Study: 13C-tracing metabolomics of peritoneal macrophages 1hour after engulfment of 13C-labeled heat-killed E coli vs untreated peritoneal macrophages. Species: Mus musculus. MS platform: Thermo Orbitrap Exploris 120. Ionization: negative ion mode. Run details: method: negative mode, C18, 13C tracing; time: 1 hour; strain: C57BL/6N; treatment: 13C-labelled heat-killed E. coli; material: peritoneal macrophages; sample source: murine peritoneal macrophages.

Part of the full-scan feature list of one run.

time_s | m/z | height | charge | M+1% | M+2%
221 | 189.040 | 3.0e5 | - | - | -
221 | 210.044 | 2.5e5 | - | - | -
221 | 341.223 | 2.2e5 | - | - | -
221 | 301.093 | 2.1e5 | - | - | -
221 | 169.087 | 2.1e5 | - | - | -
221 | 359.171 | 1.5e5 | - | - | -
221 | 271.082 | 1.5e5 | - | - | -
221 | 209.095 | 1.4e5 | - | - | -
221 | 111.045 | 1.2e5 | - | - | -
221 | 68.285 | 1.2e5 | - | - | -
221 | 818.626 | 1.2e5 | - | - | -
221 | 97.066 | 1.0e6 | - | - | -
221 | 589.469 | 9.5e5 | 1 | 43 | -
221 | 187.061 | 7.2e5 | - | - | -
221 | 243.087 | 4.3e5 | - | - | -
221 | 68.174 | 3.4e5 | - | - | -
221 | 255.088 | 3.1e5 | - | - | -
221 | 724.521 | 2.8e5 | - | - | -
221 | 127.076 | 2.7e5 | - | - | -
221 | 85.029 | 2.6e5 | - | - | -
221 | 299.114 | 2.1e5 | - | - | -
221 | 345.282 | 1.9e5 | - | - | -
221 | 213.113 | 1.5e5 | - | - | -
221 | 468.289 | 1.4e5 | - | - | -
221 | 351.252 | 1.4e5 | - | - | -
221 | 216.051 | 1.3e5 | - | - | -
221 | 271.228 | 1.3e5 | - | - | -
221 | 95.952 | 1.2e5 | - | - | -
221 | 71.067 | 1.2e5 | - | - | -
221 | 799.550 | 1.2e5 | - | - | -
221 | 649.435 | 9.9e4 | - | - | -
222 | 213.077 | 7.0e5 | - | - | -
222 | 273.134 | 5.4e5 | - | - | -
222 | 790.538 | 4.6e5 | 1 | 52 | -
222 | 143.071 | 4.3e5 | - | - | -
222 | 185.082 | 4.3e5 | - | - | -
222 | 72.993 | 3.1e5 | - | - | -
222 | 245.067 | 2.9e5 | - | - | -
222 | 229.072 | 2.7e5 | - | - | -
222 | 99.045 | 2.7e5 | - | - | -
222 | 764.523 | 2.7e5 | - | - | -
222 | 741.507 | 2.2e5 | - | - | -
222 | 285.098 | 2.2e5 | - | - | -
222 | 102.020 | 2.1e5 | - | - | -
222 | 715.511 | 2.1e5 | - | - | -
222 | 303.109 | 2.0e5 | - | - | -
222 | 301.166 | 1.9e5 | - | - | -
222 | 715.492 | 1.8e5 | - | - | -
222 | 925.844 | 1.7e5 | - | - | -
222 | 255.124 | 1.6e5 | - | - | -
222 | 718.530 | 1.6e5 | - | - | -
222 | 331.176 | 1.5e5 | - | - | -
222 | 227.056 | 1.5e5 | - | - | -
222 | 152.002 | 1.5e5 | - | - | -
222 | 197.082 | 1.4e5 | - | - | -
222 | 83.050 | 1.3e5 | - | - | -
222 | 273.171 | 1.2e5 | - | - | -
222 | 327.145 | 1.1e5 | - | - | -
222 | 225.113 | 1.1e5 | - | - | -
222 | 259.119 | 6.4e5 | - | - | -
222 | 227.093 | 5.2e5 | - | - | -
222 | 115.040 | 4.7e5 | - | - | -
222 | 743.523 | 4.6e5 | 1 | 53 | -
222 | 194.049 | 4.2e5 | - | - | -
222 | 171.066 | 4.1e5 | - | - | -
222 | 287.114 | 3.5e5 | - | - | -
222 | 73.029 | 2.6e5 | - | - | -
222 | 183.066 | 2.5e5 | - | - | -
222 | 200.986 | 2.5e5 | - | - | -
222 | 794.547 | 2.5e5 | 1 | 49 | -
222 | 699.497 | 2.3e5 | - | - | -
222 | 317.124 | 2.1e5 | - | - | -
222 | 315.181 | 1.8e5 | - | - | -
222 | 222.125 | 1.5e5 | - | - | -
222 | 562.397 | 1.4e5 | - | - | -
222 | 429.213 | 1.3e5 | - | - | -
222 | 313.129 | 1.3e5 | - | - | -
222 | 130.051 | 1.2e5 | - | - | -
222 | 343.140 | 1.1e5 | - | - | -
222 | 401.218 | 9.7e4 | - | - | -
222 | 165.019 | 8.1e5 | - | - | -
222 | 231.087 | 7.8e5 | 1 | 15 | -
222 | 245.103 | 6.9e5 | - | - | -
222 | 273.098 | 6.9e5 | 1 | 17 | -
222 | 863.565 | 6.7e5 | 1 | 56 | -
222 | 299.099 | 5.7e5 | - | - | -
222 | 175.061 | 5.2e5 | - | - | -
222 | 217.072 | 4.5e5 | - | - | -
222 | 776.562 | 4.5e5 | 1 | 55 | -
222 | 203.056 | 4.1e5 | - | - | -
222 | 259.082 | 3.2e5 | - | - | -
222 | 169.051 | 3.2e5 | - | - | -
222 | 275.114 | 3.2e5 | - | - | -
222 | 215.056 | 3.0e5 | - | - | -
222 | 199.061 | 3.0e5 | - | - | -
222 | 701.513 | 2.9e5 | - | - | -
222 | 317.088 | 2.9e5 | - | - | -
222 | 231.124 | 2.8e5 | - | - | -
222 | 261.098 | 2.6e5 | - | - | -
222 | 233.103 | 2.5e5 | - | - | -
222 | 201.040 | 2.4e5 | - | - | -
222 | 759.519 | 2.3e5 | - | - | -
222 | 289.093 | 2.2e5 | - | - | -
222 | 885.550 | 2.2e5 | - | - | -
222 | 231.051 | 2.1e5 | - | - | -
222 | 145.087 | 2.0e5 | - | - | -
222 | 133.051 | 1.9e5 | - | - | -
222 | 146.046 | 1.8e5 | - | - | -
222 | 125.061 | 1.8e5 | - | - | -
222 | 739.511 | 1.7e5 | - | - | -
222 | 154.966 | 1.6e5 | - | - | -
222 | 633.459 | 1.5e5 | - | - | -
222 | 357.156 | 1.3e5 | - | - | -
222 | 736.529 | 1.3e5 | - | - | -
222 | 403.198 | 1.1e5 | - | - | -
222 | 275.150 | 9.4e4 | - | - | -
222 | 716.524 | 8.4e5 | 1 | 42 | -
222 | 812.545 | 7.4e5 | 1 | 42 | 29
222 | 714.508 | 5.4e5 | - | - | -
222 | 219.087 | 5.2e5 | - | - | -
222 | 732.482 | 5.0e5 | 1 | 44 | -
222 | 758.498 | 4.8e5 | 1 | 27 | -
222 | 673.482 | 4.4e5 | - | - | -
222 | 127.040 | 4.0e5 | - | - | -
222 | 161.100 | 3.8e5 | - | - | -
222 | 726.545 | 3.8e5 | 1 | 52 | -
222 | 647.466 | 3.1e5 | - | - | -
222 | 301.129 | 3.1e5 | - | - | -
222 | 189.077 | 2.9e5 | - | - | -
222 | 257.139 | 2.8e5 | - | - | -
222 | 116.035 | 2.8e5 | - | - | -
222 | 772.529 | 2.8e5 | - | - | -
222 | 792.554 | 2.6e5 | - | - | -
222 | 317.161 | 2.5e5 | - | - | -
222 | 289.129 | 2.4e5 | - | - | -
222 | 152.986 | 2.4e5 | - | - | -
222 | 113.061 | 2.1e5 | - | - | -
222 | 216.063 | 2.0e5 | - | - | -
222 | 819.496 | 2.0e5 | 1 | 65 | -
222 | 87.045 | 2.0e5 | - | - | -
222 | 688.492 | 1.9e5 | - | - | -
222 | 241.145 | 1.9e5 | - | - | -
222 | 431.320 | 1.8e5 | - | - | -
222 | 577.433 | 1.7e5 | - | - | -
222 | 114.020 | 1.7e5 | - | - | -
222 | 269.103 | 1.7e5 | - | - | -
222 | 848.475 | 1.7e5 | - | - | -
222 | 113.024 | 1.6e5 | - | - | -
222 | 247.082 | 1.6e5 | - | - | -
222 | 389.182 | 1.5e5 | - | - | -
222 | 261.134 | 1.5e5 | - | - | -
222 | 345.156 | 1.5e5 | - | - | -
222 | 255.197 | 1.4e5 | - | - | -
222 | 357.192 | 1.4e5 | - | - | -
222 | 723.497 | 1.4e5 | - | - | -
222 | 784.513 | 1.4e5 | - | - | -
222 | 257.067 | 1.3e5 | - | - | -
222 | 373.150 | 1.2e5 | - | - | -
222 | 80.280 | 1.2e5 | - | - | -
222 | 373.187 | 1.2e5 | - | - | -
222 | 641.573 | 1.1e5 | - | - | -
222 | 387.202 | 1.1e5 | - | - | -
223 | 129.056 | 1.1e6 | - | - | -
223 | 750.546 | 1.0e6 | 1 | 54 | 18
223 | 744.555 | 7.9e5 | 1 | 43 | -
223 | 173.082 | 7.0e5 | - | - | -
223 | 746.513 | 4.7e5 | - | - | -
223 | 257.103 | 4.5e5 | - | - | -
223 | 728.561 | 4.4e5 | 1 | 52 | -
223 | 121.030 | 4.3e5 | - | - | -
223 | 229.108 | 3.9e5 | - | - | -
223 | 808.514 | 3.9e5 | 1 | 36 | -
223 | 243.124 | 3.8e5 | - | - | -
223 | 161.046 | 3.8e5 | - | - | -
223 | 75.009 | 3.8e5 | - | - | -
223 | 217.108 | 3.7e5 | - | - | -
223 | 774.545 | 3.6e5 | 1 | 62 | -
223 | 842.980 | 3.1e5 | 2 | 85 | -
223 | 389.293 | 3.1e5 | - | - | -
223 | 241.108 | 3.0e5 | - | - | -
223 | 436.283 | 2.7e5 | - | - | -
223 | 459.327 | 2.7e5 | - | - | -
223 | 306.040 | 2.6e5 | - | - | -
223 | 315.145 | 2.4e5 | - | - | -
223 | 170.046 | 2.2e5 | - | - | -
223 | 155.071 | 2.1e5 | - | - | -
223 | 462.299 | 1.9e5 | - | - | -
223 | 285.134 | 1.9e5 | - | - | -
223 | 389.296 | 1.9e5 | - | - | -
223 | 782.497 | 1.5e5 | - | - | -
223 | 216.096 | 1.4e5 | - | - | -
223 | 778.596 | 1.4e5 | - | - | -
223 | 672.498 | 1.3e5 | - | - | -
223 | 97.328 | 1.2e5 | - | - | -
223 | 138.971 | 1.2e5 | - | - | -
223 | 347.171 | 1.1e5 | - | - | -
223 | 299.187 | 9.3e4 | - | - | -
223 | 309.280 | 1.0e6 | 1 | 21 | -
223 | 846.623 | 5.7e5 | 1 | 51 | -
223 | 871.691 | 5.5e5 | 1 | 47 | -
223 | 844.608 | 4.9e5 | 1 | 48 | -
223 | 737.537 | 4.7e5 | 1 | 51 | 41
223 | 617.482 | 4.6e5 | 1 | 51 | -
223 | 804.612 | 4.1e5 | 1 | 54 | -
223 | 804.577 | 3.2e5 | - | - | -
223 | 425.186 | 3.0e5 | - | - | -
223 | 766.516 | 2.9e5 | - | - | -
223 | 199.098 | 2.5e5 | - | - | -
223 | 373.054 | 2.3e5 | - | - | -
223 | 845.675 | 2.2e5 | - | - | -
223 | 331.140 | 2.0e5 | - | - | -
223 | 596.526 | 1.9e5 | - | - | -
223 | 337.078 | 1.7e5 | - | - | -
223 | 698.513 | 1.6e5 | - | - | -
223 | 303.145 | 1.5e5 | - | - | -
223 | 339.093 | 1.4e5 | - | - | -
223 | 245.140 | 1.3e5 | - | - | -
223 | 271.155 | 1.1e5 | - | - | -
223 | 247.119 | 1.1e5 | - | - | -
223 | 387.166 | 1.1e5 | - | - | -
223 | 179.056 | 1.1e5 | - | - | -
223 | 333.156 | 1.0e5 | - | - | -
223 | 795.923 | 9.2e4 | - | - | -
223 | 816.576 | 1.0e6 | 1 | 51 | -
223 | 792.577 | 9.2e5 | 1 | 55 | -
223 | 764.545 | 8.9e5 | 1 | 43 | -
223 | 351.203 | 6.4e5 | - | - | -
223 | 375.070 | 4.0e5 | - | - | -
223 | 687.578 | 3.7e5 | 1 | 52 | -
223 | 840.576 | 3.1e5 | 1 | 70 | -
223 | 271.119 | 2.9e5 | - | - | -
223 | 778.560 | 2.6e5 | 1 | 30 | -
223 | 762.527 | 2.5e5 | 1 | 42 | -
223 | 134.047 | 2.5e5 | - | - | -
223 | 868.608 | 2.3e5 | - | - | -
223 | 852.613 | 2.3e5 | - | - | -
223 | 399.114 | 2.1e5 | - | - | -
223 | 306.196 | 2.0e5 | - | - | -
223 | 547.422 | 2.0e5 | - | - | -
223 | 789.613 | 1.9e5 | 1 | 48 | -
223 | 285.083 | 1.8e5 | - | - | -
223 | 500.279 | 1.7e5 | - | - | -
223 | 240.077 | 1.6e5 | - | - | -
223 | 431.229 | 1.6e5 | - | - | -
223 | 826.597 | 1.5e5 | - | - | -
223 | 824.581 | 1.3e5 | - | - | -
223 | 285.171 | 1.2e5 | - | - | -
223 | 341.161 | 1.1e5 | - | - | -
223 | 134.897 | 9.6e4 | - | - | -
223 | 301.202 | 9.4e4 | - | - | -
224 | 776.543 | 3.2e5 | 1 | 40 | -
224 | 842.592 | 2.7e5 | 1 | 62 | -
224 | 401.130 | 1.8e5 | - | - | -
224 | 802.560 | 1.6e5 | 1 | 64 | -
224 | 341.109 | 1.5e5 | - | - | -
224 | 211.098 | 1.4e5 | - | - | -
224 | 958.518 | 1.1e5 | 1 | 97 | -
224 | 759.565 | 9.7e4 | - | - | -
224 | 747.566 | 5.6e5 | 1 | 43 | 16
224 | 287.150 | 1.6e5 | - | - | -
224 | 866.592 | 1.6e5 | - | - | -
224 | 84.621 | 1.4e5 | - | - | -
224 | 259.155 | 1.3e5 | - | - | -
224 | 566.383 | 1.2e5 | - | - | -
224 | 540.367 | 1.0e5 | - | - | -
224 | 167.997 | 1.0e5 | - | - | -
224 | 187.098 | 9.0e5 | 1 | 11 | -
224 | 377.086 | 1.9e5 | - | - | -
224 | 201.113 | 3.0e5 | - | - | -
224 | 343.995 | 1.6e5 | - | - | -
224 | 843.585 | 1.0e5 | - | - | -
225 | 223.020 | 4.1e5 | - | - | -
225 | 235.974 | 1.7e5 | - | - | -
225 | 211.059 | 9.5e4 | - | - | -
225 | 156.991 | 7.9e5 | - | - | -
225 | 142.020 | 5.6e5 | 1 | 18 | -
225 | 203.092 | 5.0e5 | 1 | 11 | -
225 | 146.966 | 4.2e5 | - | - | -
225 | 305.023 | 2.7e5 | - | - | -
225 | 172.958 | 2.7e5 | - | - | -
225 | 230.028 | 2.1e5 | - | - | -
225 | 234.976 | 1.9e5 | - | - | -
225 | 215.129 | 1.5e5 | - | - | -
225 | 173.118 | 1.4e5 | - | - | -
225 | 601.323 | 1.2e5 | - | - | -
225 | 291.008 | 1.1e5 | - | - | -
225 | 236.971 | 1.0e5 | - | - | -
225 | 157.087 | 3.0e5 | - | - | -
225 | 229.145 | 1.5e5 | - | - | -
225 | 208.935 | 1.4e5 | - | - | -
225 | 161.082 | 1.2e5 | - | - | -
225 | 122.072 | 9.2e4 | - | - | -
225 | 200.893 | 7.2e5 | - | - | -
225 | 196.902 | 5.7e5 | - | - | -
225 | 185.118 | 3.4e5 | - | - | -
225 | 243.160 | 2.2e5 | - | - | -
225 | 274.879 | 1.6e5 | - | - | -
225 | 227.129 | 1.5e5 | - | - | -
225 | 257.176 | 1.3e5 | - | - | -
225 | 187.134 | 1.2e5 | - | - | -
225 | 343.213 | 1.1e5 | - | - | -
226 | 176.949 | 2.5e5 | - | - | -
226 | 242.176 | 2.4e5 | - | - | -
226 | 118.924 | 1.9e5 | - | - | -
226 | 122.969 | 1.9e5 | - | - | -
226 | 271.192 | 1.3e5 | - | - | -
226 | 103.004 | 3.2e5 | - | - | -
226 | 238.912 | 3.1e5 | - | - | -
226 | 277.874 | 2.9e5 | - | - | -
226 | 236.916 | 2.4e5 | - | - | -
226 | 96.976 | 2.4e5 | - | - | -
226 | 178.945 | 2.0e5 | - | - | -
226 | 132.900 | 2.0e5 | - | - | -
226 | 180.941 | 1.5e5 | - | - | -
226 | 265.148 | 1.4e5 | - | - | -
226 | 290.903 | 1.4e5 | - | - | -
226 | 189.040 | 1.4e5 | - | - | -
226 | 161.914 | 1.3e5 | - | - | -
226 | 199.134 | 1.3e5 | - | - | -
226 | 356.848 | 1.3e5 | - | - | -
226 | 297.153 | 1.3e5 | - | - | -
226 | 292.900 | 1.2e5 | - | - | -
226 | 301.907 | 1.2e5 | - | - | -
226 | 317.922 | 1.1e5 | - | - | -
226 | 215.165 | 1.0e5 | - | - | -
226 | 213.150 | 5.5e5 | 1 | 12 | -
226 | 311.169 | 2.6e5 | 1 | 21 | -
226 | 285.207 | 2.1e5 | - | - | -
226 | 278.870 | 1.8e5 | - | - | -
226 | 354.852 | 1.2e5 | - | - | -
226 | 156.997 | 1.2e5 | - | - | -
226 | 98.972 | 5.8e5 | - | - | -
226 | 227.165 | 1.7e5 | - | - | -
226 | 352.856 | 1.2e5 | - | - | -
227 | 143.108 | 1.4e5 | - | - | -
227 | 313.239 | 1.0e5 | - | - | -
227 | 325.184 | 1.5e5 | - | - | -
227 | 135.895 | 4.6e5 | - | - | -
227 | 327.254 | 1.3e5 | - | - | -
228 | 157.123 | 7.4e5 | 1 | 10 | -
228 | 257.176 | 1.5e5 | - | - | -
228 | 315.254 | 1.8e5 | - | - | -
228 | 171.139 | 5.2e5 | 1 | 9 | -
228 | 88.988 | 3.1e5 | - | - | -
228 | 255.197 | 1.8e5 | - | - | -
229 | 582.378 | 3.5e5 | 1 | 31 | 7
229 | 763.561 | 1.3e5 | 1 | 42 | -
229 | 271.228 | 1.0e5 | - | - | -
229 | 369.301 | 1.0e5 | - | - | -
229 | 136.892 | 9.7e5 | - | - | -
229 | 269.212 | 1.5e5 | - | - | -
230 | 185.155 | 1.8e5 | 1 | 14 | -
230 | 195.906 | 9.3e5 | - | - | -
230 | 176.895 | 9.2e4 | - | - | -
230 | 192.911 | 3.3e5 | - | - | -
231 | 273.883 | 1.4e5 | - | - | -
231 | 272.883 | 6.5e5 | - | - | -
231 | 114.934 | 3.6e5 | - | - | -
231 | 196.910 | 9.3e4 | - | - | -
231 | 117.929 | 7.7e5 | - | - | -
232 | 199.170 | 2.3e5 | 1 | 14 | -
233 | 161.100 | 1.1e5 | - | - | -
233 | 411.348 | 9.8e4 | - | - | -
233 | 94.981 | 4.4e5 | - | - | -
233 | 137.892 | 1.9e5 | - | - | -
234 | 114.934 | 3.0e5 | - | - | -
234 | 218.844 | 1.7e5 | - | - | -
235 | 96.970 | 8.3e5 | - | - | -
235 | 106.041 | 1.8e5 | - | - | -
236 | 96.970 | 8.1e5 | - | - | -
236 | 195.906 | 7.3e5 | - | - | -
236 | 216.854 | 7.3e5 | - | - | -
236 | 294.831 | 4.0e5 | 1 | 31 | 9
236 | 217.854 | 1.7e5 | - | - | -
237 | 196.895 | 2.7e5 | - | - | -
237 | 219.851 | 1.2e5 | - | - | -
237 | 178.973 | 1.2e5 | - | - | -
237 | 126.965 | 8.4e5 | - | - | -
237 | 78.959 | 1.6e5 | - | - | -
237 | 236.887 | 1.1e5 | - | - | -
237 | 214.859 | 9.2e4 | - | - | -
241 | 141.017 | 9.8e5 | - | - | -
241 | 256.846 | 1.6e5 | - | - | -
241 | 117.929 | 6.2e5 | - | - | -
241 | 195.906 | 6.4e5 | - | - | -
242 | 194.909 | 9.4e4 | - | - | -
243 | 80.917 | 6.2e5 | - | - | -
243 | 117.929 | 5.8e5 | - | - | -
243 | 134.895 | 7.1e5 | - | - | -
244 | 127.001 | 2.6e5 | - | - | -
244 | 78.919 | 5.7e5 | - | - | -
244 | 83.025 | 3.6e5 | - | - | -
245 | 204.971 | 2.8e5 | - | - | -
245 | 352.946 | 1.1e5 | - | - | -
245 | 195.906 | 6.5e5 | - | - | -
245 | 246.981 | 2.4e5 | 1 | 6 | -
245 | 96.970 | 4.5e5 | - | - | -
246 | 286.974 | 1.6e5 | - | - | -
246 | 195.906 | 6.5e5 | - | - | -
246 | 99.006 | 4.1e5 | 1 | 3 | -
